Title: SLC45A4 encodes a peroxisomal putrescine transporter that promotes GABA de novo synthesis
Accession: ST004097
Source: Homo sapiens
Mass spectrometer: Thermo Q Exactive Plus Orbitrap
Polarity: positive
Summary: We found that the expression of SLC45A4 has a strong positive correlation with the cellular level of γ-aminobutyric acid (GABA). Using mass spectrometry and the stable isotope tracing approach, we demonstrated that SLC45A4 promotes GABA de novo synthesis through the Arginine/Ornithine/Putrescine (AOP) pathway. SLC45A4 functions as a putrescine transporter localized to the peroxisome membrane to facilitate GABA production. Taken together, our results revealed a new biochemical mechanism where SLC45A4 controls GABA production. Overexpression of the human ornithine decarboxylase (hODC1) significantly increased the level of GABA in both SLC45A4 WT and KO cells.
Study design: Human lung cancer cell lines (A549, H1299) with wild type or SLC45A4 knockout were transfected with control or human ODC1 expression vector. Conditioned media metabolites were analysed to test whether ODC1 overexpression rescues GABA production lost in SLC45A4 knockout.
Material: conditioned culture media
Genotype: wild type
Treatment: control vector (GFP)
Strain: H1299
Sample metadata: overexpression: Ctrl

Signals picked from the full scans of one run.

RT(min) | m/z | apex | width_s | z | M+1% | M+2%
13.50 | 144.928 | 4.5e4 | 4 | - | - | -
13.52 | 302.269 | 5.7e4 | 25 | - | - | -
13.52 | 344.207 | 4.7e4 | 32 | - | - | -
13.53 | 264.254 | 6.2e4 | 375 | - | - | -
13.54 | 247.227 | 5.7e4 | 370 | - | - | -
13.54 | 298.150 | 4.6e4 | 7 | - | - | -
13.54 | 371.252 | 4.5e4 | 15 | - | - | -
13.56 | 246.170 | 4.4e4 | 18 | - | - | -
13.62 | 155.076 | 4.7e4 | 43 | - | - | -
13.65 | 186.149 | 4.5e4 | 7 | - | - | -
13.66 | 244.264 | 5.0e4 | 148 | - | - | -
13.66 | 262.165 | 4.7e4 | 66 | - | - | -
13.67 | 185.165 | 4.8e4 | 59 | - | - | -
13.69 | 154.123 | 4.8e4 | 50 | - | - | -
13.70 | 256.264 | 4.9e4 | 87 | - | - | -
13.70 | 185.118 | 4.5e4 | 20 | - | - | -
13.71 | 326.197 | 4.6e4 | 4 | - | - | -
13.72 | 278.212 | 5.4e4 | 71 | - | - | -
13.72 | 298.150 | 4.6e4 | 19 | - | - | -
13.72 | 156.949 | 4.7e4 | 10 | - | - | -
13.74 | 183.077 | 4.8e4 | 28 | - | - | -
13.75 | 481.317 | 6.8e4 | 167 | - | - | -
13.75 | 503.330 | 4.6e4 | 10 | - | - | -
13.76 | 227.176 | 5.8e4 | 130 | - | - | -
13.76 | 284.186 | 5.6e4 | 165 | - | - | -
13.76 | 451.289 | 4.5e4 | 8 | - | - | -
13.80 | 183.113 | 5.0e4 | 22 | - | - | -
13.80 | 264.145 | 4.4e4 | 14 | - | - | -
13.82 | 169.002 | 4.9e4 | 46 | - | - | -
13.84 | 366.140 | 5.2e4 | 59 | - | - | -
13.86 | 157.050 | 4.9e4 | 49 | - | - | -
13.88 | 240.885 | 4.8e4 | 28 | - | - | -
13.89 | 123.100 | 6.0e4 | 360 | - | - | -
13.89 | 344.207 | 4.7e4 | 23 | - | - | -
13.89 | 310.222 | 4.7e4 | 5 | - | - | -
13.91 | 230.248 | 6.7e4 | 452 | - | - | -
13.93 | 101.060 | 5.0e4 | 383 | - | - | -
13.94 | 120.102 | 5.2e4 | 17 | - | - | -
13.94 | 143.118 | 7.4e4 | 400 | - | - | -
13.96 | 183.077 | 4.7e4 | 8 | - | - | -
13.97 | 216.980 | 4.9e4 | 75 | - | - | -
13.97 | 202.994 | 4.5e4 | 11 | - | - | -
13.98 | 156.949 | 5.5e4 | 5 | - | - | -
13.98 | 650.396 | 4.9e4 | 5 | - | - | -
13.98 | 210.930 | 4.6e4 | 17 | - | - | -
13.99 | 253.045 | 5.2e4 | 99 | - | - | -
13.99 | 209.139 | 5.0e4 | 437 | - | - | -
13.99 | 230.917 | 5.9e4 | 117 | - | - | -
13.99 | 298.150 | 4.6e4 | 27 | - | - | -
13.99 | 120.102 | 4.5e4 | 11 | - | - | -
13.99 | 388.212 | 4.5e4 | 21 | - | - | -
14.01 | 724.470 | 4.6e4 | 8 | - | - | -
14.02 | 177.039 | 4.6e4 | 4 | - | - | -
14.03 | 503.330 | 4.8e4 | 31 | - | - | -
14.03 | 198.186 | 4.8e4 | 97 | - | - | -
14.03 | 296.101 | 4.5e4 | 69 | - | - | -
14.04 | 327.201 | 4.7e4 | 83 | - | - | -
14.04 | 174.149 | 5.8e4 | 174 | - | - | -
14.07 | 112.076 | 4.6e4 | 55 | - | - | -
14.11 | 227.212 | 4.5e4 | 16 | - | - | -
14.14 | 371.252 | 4.6e4 | 10 | - | - | -
14.18 | 240.885 | 4.6e4 | 12 | - | - | -
14.18 | 309.218 | 4.6e4 | 24 | - | - | -
14.19 | 179.128 | 4.5e4 | 25 | - | - | -
14.21 | 540.331 | 5.3e4 | 6 | - | - | -
14.21 | 429.276 | 5.4e4 | 6 | - | - | -
14.26 | 371.252 | 4.5e4 | 15 | - | - | -
14.27 | 156.949 | 4.4e4 | 2 | - | - | -
14.30 | 232.023 | 6.6e4 | 152 | - | - | -
14.35 | 429.275 | 4.6e4 | 9 | - | - | -
14.45 | 215.125 | 5.6e4 | 84 | - | - | -
14.48 | 366.140 | 4.9e4 | 63 | - | - | -
14.51 | 178.881 | 4.6e4 | 15 | - | - | -
14.55 | 724.469 | 4.5e4 | 16 | - | - | -
14.55 | 112.113 | 4.4e4 | 70 | - | - | -
14.56 | 433.284 | 4.5e4 | 30 | - | - | -
14.60 | 112.076 | 4.6e4 | 35 | - | - | -
14.62 | 284.814 | 4.9e4 | 3 | - | - | -
14.66 | 197.968 | 5.0e4 | 76 | - | - | -
14.66 | 177.039 | 4.7e4 | 4 | - | - | -
14.67 | 112.113 | 4.5e4 | 12 | - | - | -
14.72 | 395.239 | 4.6e4 | 42 | - | - | -
14.73 | 310.222 | 4.6e4 | 60 | - | - | -
14.73 | 414.270 | 4.9e4 | 89 | - | - | -
14.75 | 210.930 | 4.5e4 | 5 | - | - | -
14.80 | 240.885 | 5.6e4 | 54 | - | - | -
14.87 | 429.275 | 4.6e4 | 8 | - | - | -
14.88 | 154.123 | 4.5e4 | 56 | - | - | -
14.89 | 241.148 | 4.7e4 | 38 | - | - | -
14.89 | 451.289 | 4.6e4 | 23 | - | - | -
14.94 | 429.275 | 4.5e4 | 8 | - | - | -
14.98 | 213.160 | 4.6e4 | 153 | - | - | -
14.98 | 222.055 | 4.5e4 | 12 | - | - | -
15.01 | 724.470 | 4.5e4 | 7 | - | - | -
15.06 | 178.134 | 4.9e4 | 100 | - | - | -
15.12 | 89.116 | 4.8e4 | 12 | - | - | -
15.18 | 197.090 | 8.2e4 | 66 | - | - | -
15.18 | 399.178 | 6.1e4 | 75 | - | - | -
15.18 | 151.197 | 5.0e4 | 3 | - | - | -
15.19 | 107.967 | 6.8e4 | 117 | - | - | -
15.19 | 147.169 | 5.5e4 | 3 | - | - | -
15.19 | 150.179 | 5.0e4 | 6 | - | - | -
15.26 | 147.169 | 4.5e4 | 2 | - | - | -
15.26 | 185.165 | 4.8e4 | 62 | - | - | -
15.27 | 240.885 | 4.5e4 | 13 | - | - | -
15.31 | 151.087 | 4.8e4 | 139 | - | - | -
15.35 | 184.889 | 8.3e4 | 101 | - | - | -
15.38 | 503.330 | 6.0e4 | 47 | - | - | -
15.38 | 584.357 | 5.1e4 | 7 | - | - | -
15.38 | 177.039 | 5.4e4 | 32 | - | - | -
15.40 | 496.304 | 4.8e4 | 3 | - | - | -
15.41 | 437.793 | 5.4e4 | 11 | - | - | -
15.42 | 540.331 | 4.8e4 | 12 | - | - | -
15.42 | 341.252 | 4.7e4 | 7 | - | - | -
15.42 | 400.254 | 4.6e4 | 5 | - | - | -
15.43 | 144.928 | 8.4e4 | 39 | - | - | -
15.43 | 415.780 | 5.1e4 | 10 | - | - | -
15.44 | 518.318 | 9.3e4 | 29 | - | - | -
15.47 | 420.280 | 7.3e4 | 99 | - | - | -
15.47 | 446.260 | 6.1e4 | 36 | - | - | -
15.47 | 495.315 | 4.7e4 | 6 | - | - | -
15.47 | 414.270 | 4.7e4 | 18 | - | - | -
15.47 | 407.263 | 5.2e4 | 16 | - | - | -
15.47 | 650.396 | 5.0e4 | 17 | - | - | -
15.47 | 395.240 | 4.5e4 | 31 | - | - | -
15.48 | 178.123 | 2.0e5 | 147 | - | - | -
15.48 | 368.255 | 6.6e4 | 25 | - | - | -
15.48 | 281.049 | 4.5e4 | 6 | - | - | -
15.52 | 351.178 | 5.2e4 | 27 | - | - | -
15.52 | 400.254 | 4.7e4 | 4 | - | - | -
15.54 | 252.189 | 4.5e4 | 8 | - | - | -
15.58 | 206.078 | 8.0e4 | 31 | - | - | -
15.58 | 202.994 | 7.7e4 | 30 | - | - | -
15.58 | 222.055 | 5.7e4 | 30 | - | - | -
15.58 | 119.086 | 5.7e4 | 171 | - | - | -
15.58 | 239.978 | 5.5e4 | 30 | - | - | -
15.58 | 437.793 | 4.7e4 | 6 | - | - | -
15.60 | 284.134 | 5.0e4 | 19 | - | - | -
15.60 | 241.148 | 4.7e4 | 26 | - | - | -
15.60 | 182.032 | 4.9e4 | 6 | - | - | -
15.61 | 219.110 | 1.2e5 | 28 | - | - | -
15.61 | 280.955 | 9.6e4 | 25 | - | - | -
15.61 | 300.646 | 4.8e4 | 11 | - | - | -
15.61 | 167.049 | 1.2e5 | 26 | - | - | -
15.61 | 199.999 | 6.7e4 | 25 | - | - | -
15.61 | 259.115 | 6.3e4 | 204 | - | - | -
15.61 | 257.933 | 4.6e4 | 17 | - | - | -
15.62 | 222.005 | 1.1e5 | 27 | - | - | -
15.62 | 157.975 | 6.2e4 | 28 | - | - | -
15.62 | 117.030 | 4.6e4 | 9 | - | - | -
15.63 | 175.001 | 2.2e5 | 19 | - | - | -
15.63 | 225.072 | 1.6e5 | 25 | - | - | -
15.63 | 176.997 | 9.2e4 | 17 | - | - | -
15.63 | 209.139 | 4.8e4 | 53 | - | - | -
15.64 | 200.023 | 1.6e5 | 19 | - | - | -
15.64 | 140.002 | 1.1e5 | 28 | - | - | -
15.64 | 261.131 | 6.3e4 | 49 | - | - | -
15.64 | 124.024 | 5.0e4 | 13 | - | - | -
15.64 | 115.123 | 4.8e4 | 29 | - | - | -
15.64 | 141.102 | 4.7e4 | 32 | - | - | -
15.64 | 150.179 | 1.5e5 | 13 | - | - | -
15.64 | 402.234 | 1.1e5 | 39 | - | - | -
15.64 | 252.171 | 1.1e5 | 30 | - | - | -
15.64 | 206.028 | 1.0e5 | 24 | - | - | -
15.64 | 262.982 | 7.2e4 | 27 | - | - | -
15.64 | 415.780 | 4.7e4 | 7 | - | - | -
15.64 | 400.254 | 4.6e4 | 3 | - | - | -
15.65 | 129.139 | 1.0e5 | 14 | - | - | -
15.65 | 430.265 | 8.7e4 | 161 | - | - | -
15.65 | 183.062 | 7.3e4 | 26 | - | - | -
15.65 | 451.289 | 6.3e4 | 72 | - | - | -
15.65 | 200.989 | 5.8e4 | 25 | - | - | -
15.65 | 139.012 | 5.6e4 | 14 | - | - | -
15.65 | 75.101 | 5.4e4 | 43 | - | - | -
15.65 | 474.291 | 8.6e4 | 80 | - | - | -
15.66 | 184.046 | 1.4e5 | 19 | - | - | -
15.66 | 244.166 | 7.3e4 | 42 | - | - | -
15.66 | 150.113 | 6.2e4 | 150 | - | - | -
15.66 | 328.212 | 5.7e4 | 5 | - | - | -
15.66 | 157.170 | 5.5e4 | 45 | - | - | -
15.66 | 344.192 | 4.8e4 | 8 | - | - | -
15.66 | 89.116 | 4.7e4 | 23 | - | - | -
15.66 | 101.060 | 4.6e4 | 4 | - | - | -
15.66 | 286.150 | 4.5e4 | 3 | - | - | -
15.66 | 151.197 | 1.4e5 | 12 | - | - | -
15.66 | 104.108 | 1.4e5 | 108 | - | - | -
15.66 | 281.159 | 5.4e4 | 82 | - | - | -
15.67 | 328.197 | 2.2e5 | 93 | - | - | -
15.67 | 372.223 | 1.8e5 | 153 | - | - | -
15.67 | 253.128 | 1.7e5 | 132 | - | - | -
15.67 | 90.092 | 1.7e5 | 256 | - | - | -
15.67 | 298.186 | 1.3e5 | 601 | - | - | -
15.67 | 247.004 | 1.2e5 | 25 | - | - | -
15.67 | 99.045 | 8.6e4 | 152 | - | - | -
15.67 | 460.276 | 8.5e4 | 42 | - | - | -
15.67 | 186.996 | 7.6e4 | 30 | - | - | -
15.67 | 112.113 | 6.9e4 | 28 | - | - | -
15.67 | 156.949 | 6.8e4 | 18 | - | - | -
15.67 | 117.066 | 6.3e4 | 426 | - | - | -
15.67 | 327.202 | 5.3e4 | 31 | - | - | -
15.68 | 226.129 | 2.8e5 | 163 | - | - | -
15.68 | 358.208 | 1.9e5 | 42 | - | - | -
15.68 | 255.120 | 6.5e4 | 28 | - | - | -
15.68 | 134.118 | 5.9e4 | 51 | - | - | -
15.68 | 407.263 | 5.5e4 | 6 | - | - | -
15.68 | 245.100 | 5.4e4 | 25 | - | - | -
15.68 | 504.302 | 5.2e4 | 27 | - | - | -
15.68 | 433.284 | 5.2e4 | 30 | - | - | -
15.68 | 241.050 | 1.1e5 | 21 | - | - | -
15.68 | 103.040 | 6.8e4 | 139 | - | - | -
15.68 | 154.086 | 5.6e4 | 135 | - | - | -
15.69 | 342.213 | 9.3e4 | 154 | - | - | -
15.69 | 335.182 | 5.9e4 | 102 | - | - | -
15.69 | 194.147 | 4.8e4 | 2 | - | - | -
15.69 | 145.097 | 8.0e4 | 167 | - | - | -
15.69 | 473.302 | 6.2e4 | 48 | - | - | -
15.69 | 87.067 | 6.2e4 | 41 | - | - | -
15.69 | 342.177 | 5.9e4 | 26 | - | - | -
15.69 | 414.270 | 5.6e4 | 53 | - | - | -
15.69 | 302.244 | 5.2e4 | 18 | - | - | -
15.69 | 302.197 | 5.1e4 | 100 | - | - | -
15.70 | 386.239 | 8.7e4 | 158 | - | - | -
15.70 | 178.108 | 8.5e4 | 221 | - | - | -
15.70 | 267.144 | 6.7e4 | 161 | - | - | -
15.70 | 115.062 | 5.8e4 | 31 | - | - | -
15.70 | 76.076 | 5.3e4 | 38 | - | - | -
15.70 | 189.124 | 5.2e4 | 20 | - | - | -
15.70 | 183.113 | 4.7e4 | 6 | - | - | -
15.70 | 191.103 | 4.7e4 | 14 | - | - | -
15.70 | 190.108 | 4.7e4 | 15 | - | - | -
15.71 | 432.281 | 2.4e5 | 401 | - | - | -
15.71 | 234.170 | 1.6e5 | 34 | - | - | -
15.71 | 416.250 | 1.4e5 | 42 | - | - | -
15.71 | 121.040 | 9.5e4 | 45 | - | - | -
15.71 | 240.108 | 6.2e4 | 44 | - | - | -
15.71 | 206.103 | 4.9e4 | 9 | - | - | -
15.71 | 111.017 | 4.4e4 | 23 | - | - | -
15.71 | 298.150 | 7.6e4 | 128 | - | - | -
15.71 | 147.065 | 6.2e4 | 144 | - | - | -
15.71 | 211.095 | 6.1e4 | 12 | - | - | -
15.72 | 120.102 | 5.5e4 | 32 | - | - | -
15.73 | 166.087 | 1.3e5 | 456 | - | - | -
15.73 | 131.082 | 5.5e4 | 130 | - | - | -
15.73 | 152.071 | 1.2e5 | 329 | - | - | -
15.73 | 343.647 | 7.1e4 | 11 | - | - | -
15.73 | 110.072 | 5.7e4 | 39 | - | - | -
15.73 | 159.113 | 5.7e4 | 165 | - | - | -
15.73 | 205.107 | 5.6e4 | 47 | - | - | -
15.74 | 235.118 | 1.8e5 | 144 | - | - | -
15.74 | 203.053 | 6.0e4 | 86 | - | - | -
15.74 | 119.082 | 5.6e4 | 57 | - | - | -
15.75 | 241.105 | 6.3e4 | 59 | - | - | -
15.75 | 175.119 | 5.9e4 | 35 | - | - | -
15.75 | 162.113 | 5.9e4 | 43 | - | - | -
15.75 | 429.275 | 5.9e4 | 38 | - | - | -
15.75 | 266.160 | 5.2e4 | 26 | - | - | -
15.75 | 168.066 | 5.1e4 | 26 | - | - | -
15.75 | 230.248 | 4.6e4 | 5 | - | - | -
15.76 | 162.076 | 1.9e5 | 90 | - | - | -
15.76 | 221.140 | 1.1e5 | 118 | - | - | -
15.76 | 254.124 | 1.1e5 | 159 | - | - | -
15.76 | 96.056 | 6.6e4 | 595 | - | - | -
15.76 | 224.150 | 5.7e4 | 202 | - | - | -
15.76 | 296.171 | 4.8e4 | 31 | - | - | -
15.76 | 181.139 | 2.5e5 | 31 | - | - | -
15.76 | 343.145 | 2.1e5 | 14 | - | - | -
15.76 | 164.092 | 9.2e4 | 138 | - | - | -
15.76 | 132.077 | 8.9e4 | 141 | - | - | -
15.76 | 147.113 | 6.2e4 | 44 | - | - | -
15.76 | 132.066 | 6.2e4 | 123 | - | - | -
15.76 | 158.118 | 6.1e4 | 740 | - | - | -
15.76 | 211.097 | 5.8e4 | 3 | - | - | -
15.76 | 158.081 | 5.7e4 | 132 | - | - | -
15.76 | 246.170 | 5.1e4 | 4 | - | - | -
15.76 | 191.092 | 4.8e4 | 44 | - | - | -
15.77 | 254.160 | 1.9e5 | 361 | - | - | -
15.77 | 165.076 | 1.5e5 | 122 | - | - | -
15.77 | 138.055 | 8.7e4 | 245 | - | - | -
15.77 | 204.123 | 7.4e4 | 147 | - | - | -
15.77 | 158.067 | 6.6e4 | 24 | - | - | -
15.77 | 188.092 | 6.6e4 | 164 | - | - | -
15.77 | 196.155 | 4.9e4 | 5 | - | - | -
15.77 | 160.097 | 7.3e4 | 114 | - | - | -
15.77 | 222.113 | 6.8e4 | 361 | - | - | -
15.77 | 208.118 | 6.4e4 | 302 | - | - | -
15.77 | 182.082 | 6.2e4 | 78 | - | - | -
15.77 | 173.081 | 4.7e4 | 6 | - | - | -
15.78 | 146.081 | 1.4e5 | 123 | - | - | -
15.78 | 178.073 | 4.6e4 | 5 | - | - | -
15.79 | 188.128 | 2.9e5 | 159 | - | - | -
15.79 | 224.128 | 2.1e5 | 342 | - | - | -
15.79 | 192.123 | 9.8e4 | 368 | - | - | -
15.79 | 199.046 | 6.6e4 | 88 | - | - | -
15.79 | 400.254 | 4.8e4 | 3 | - | - | -
15.79 | 365.106 | 4.7e4 | 5 | - | - | -
15.79 | 211.097 | 7.3e4 | 2 | - | - | -
15.79 | 344.207 | 6.6e4 | 103 | - | - | -
15.79 | 212.129 | 5.6e4 | 92 | - | - | -
15.79 | 158.922 | 5.4e4 | 27 | - | - | -
15.80 | 98.061 | 5.9e4 | 213 | - | - | -
15.80 | 206.067 | 5.4e4 | 97 | - | - | -
15.80 | 176.092 | 4.8e4 | 73 | - | - | -
15.80 | 210.098 | 8.9e4 | 148 | - | - | -
15.80 | 724.470 | 5.3e4 | 41 | - | - | -
15.81 | 128.071 | 9.6e4 | 149 | - | - | -
15.81 | 202.144 | 7.9e4 | 173 | - | - | -
15.81 | 327.201 | 5.6e4 | 5 | - | - | -
15.81 | 148.061 | 5.5e4 | 62 | - | - | -
15.82 | 86.061 | 1.6e5 | 155 | - | - | -
15.82 | 143.057 | 1.0e5 | 439 | - | - | -
15.82 | 187.144 | 5.2e4 | 45 | - | - | -
15.82 | 161.092 | 5.2e4 | 10 | - | - | -
15.82 | 114.055 | 4.8e4 | 24 | - | - | -
15.82 | 322.186 | 1.8e5 | 120 | - | - | -
15.82 | 120.066 | 1.2e5 | 77 | - | - | -
15.82 | 266.124 | 5.4e4 | 18 | - | - | -
15.82 | 191.103 | 4.6e4 | 4 | - | - | -
15.83 | 201.124 | 5.5e4 | 87 | - | - | -
15.83 | 117.030 | 5.5e4 | 18 | - | - | -
15.84 | 113.035 | 9.9e4 | 109 | - | - | -
15.84 | 203.934 | 4.7e4 | 2 | - | - | -
15.84 | 220.118 | 7.0e4 | 349 | - | - | -
15.84 | 158.056 | 6.3e4 | 28 | - | - | -
15.84 | 187.108 | 5.5e4 | 3 | - | - | -
15.84 | 252.189 | 4.6e4 | 8 | - | - | -
15.84 | 160.062 | 4.5e4 | 4 | - | - | -
15.85 | 174.113 | 1.3e5 | 156 | - | - | -
15.85 | 249.073 | 1.1e5 | 50 | - | - | -
15.85 | 130.050 | 1.0e5 | 92 | - | - | -
15.85 | 163.112 | 9.7e4 | 179 | - | - | -
15.85 | 171.102 | 7.4e4 | 132 | - | - | -
15.85 | 185.129 | 7.3e4 | 481 | - | - | -
15.85 | 197.128 | 5.3e4 | 51 | - | - | -
15.85 | 216.123 | 5.2e4 | 13 | - | - | -
15.85 | 141.091 | 5.1e4 | 16 | - | - | -
15.85 | 437.793 | 4.9e4 | 2 | - | - | -
15.85 | 504.302 | 4.7e4 | 3 | - | - | -
15.85 | 284.185 | 4.7e4 | 14 | - | - | -
15.86 | 141.041 | 1.5e5 | 22 | - | - | -
15.86 | 113.046 | 1.4e5 | 488 | - | - | -
15.86 | 177.112 | 8.1e4 | 367 | - | - | -
15.86 | 300.892 | 7.1e4 | 76 | - | - | -
15.86 | 114.067 | 6.8e4 | 164 | - | - | -
15.86 | 159.077 | 6.6e4 | 74 | - | - | -
15.86 | 89.055 | 5.6e4 | 55 | - | - | -
15.86 | 241.148 | 4.9e4 | 6 | - | - | -
15.86 | 155.076 | 4.5e4 | 21 | - | - | -
15.86 | 211.133 | 4.5e4 | 12 | - | - | -
15.86 | 90.056 | 2.0e5 | 104 | - | - | -
15.86 | 222.062 | 1.2e5 | 30 | - | - | -
15.86 | 262.907 | 1.1e5 | 17 | - | - | -
15.86 | 227.089 | 7.2e4 | 92 | - | - | -
15.86 | 240.925 | 5.5e4 | 23 | - | - | -
15.86 | 219.110 | 5.3e4 | 2 | - | - | -
15.86 | 206.103 | 4.7e4 | 7 | - | - | -
15.87 | 123.085 | 9.0e4 | 119 | - | - | -
15.87 | 146.093 | 5.6e4 | 60 | - | - | -
15.87 | 365.106 | 4.6e4 | 7 | - | - | -
15.88 | 176.103 | 9.1e4 | 24 | - | - | -
15.88 | 180.087 | 7.5e4 | 98 | - | - | -
15.89 | 175.108 | 8.7e4 | 156 | - | - | -
15.89 | 126.055 | 4.5e4 | 6 | - | - | -
15.90 | 446.260 | 5.9e4 | 14 | - | - | -
15.90 | 183.113 | 5.0e4 | 34 | - | - | -
15.90 | 326.196 | 4.5e4 | 8 | - | - | -
15.90 | 147.077 | 1.7e5 | 71 | - | - | -
15.90 | 280.175 | 6.1e4 | 154 | - | - | -
15.90 | 250.058 | 6.1e4 | 50 | - | - | -
15.90 | 272.259 | 5.0e4 | 7 | - | - | -
15.90 | 415.780 | 4.6e4 | 2 | - | - | -
15.91 | 437.793 | 5.8e4 | 3 | - | - | -
15.91 | 181.134 | 5.1e4 | 5 | - | - | -
15.91 | 170.137 | 5.1e4 | 9 | - | - | -
15.91 | 202.108 | 5.1e4 | 71 | - | - | -
15.91 | 173.080 | 4.6e4 | 7 | - | - | -
15.91 | 503.331 | 4.8e4 | 4 | - | - | -
15.91 | 181.170 | 4.7e4 | 12 | - | - | -
15.93 | 151.087 | 4.7e4 | 8 | - | - | -
15.93 | 145.061 | 8.3e4 | 82 | - | - | -
15.93 | 110.061 | 7.5e4 | 889 | - | - | -
15.93 | 106.050 | 6.8e4 | 63 | - | - | -
15.93 | 724.469 | 5.4e4 | 41 | - | - | -
15.93 | 228.160 | 4.9e4 | 6 | - | - | -
15.93 | 226.165 | 4.6e4 | 10 | - | - | -
15.93 | 199.999 | 4.6e4 | 15 | - | - | -
15.94 | 211.097 | 7.2e4 | 11 | - | - | -
15.94 | 216.123 | 4.7e4 | 39 | - | - | -
15.95 | 448.277 | 5.1e4 | 4 | - | - | -
15.96 | 136.062 | 2.9e5 | 545 | - | - | -
15.96 | 148.097 | 2.8e5 | 161 | - | - | -
15.96 | 216.160 | 4.8e4 | 71 | - | - | -
15.97 | 246.170 | 4.7e4 | 6 | - | - | -
15.99 | 180.982 | 4.9e4 | 15 | - | - | -
16.00 | 437.793 | 5.2e4 | 2 | - | - | -
16.00 | 186.113 | 1.1e5 | 176 | - | - | -
16.00 | 520.334 | 9.0e4 | 261 | - | - | -
16.00 | 392.265 | 4.8e4 | 14 | - | - | -
16.00 | 222.170 | 4.6e4 | 3 | - | - | -
16.01 | 224.113 | 2.8e5 | 604 | - | - | -
16.01 | 296.171 | 4.4e4 | 2 | - | - | -
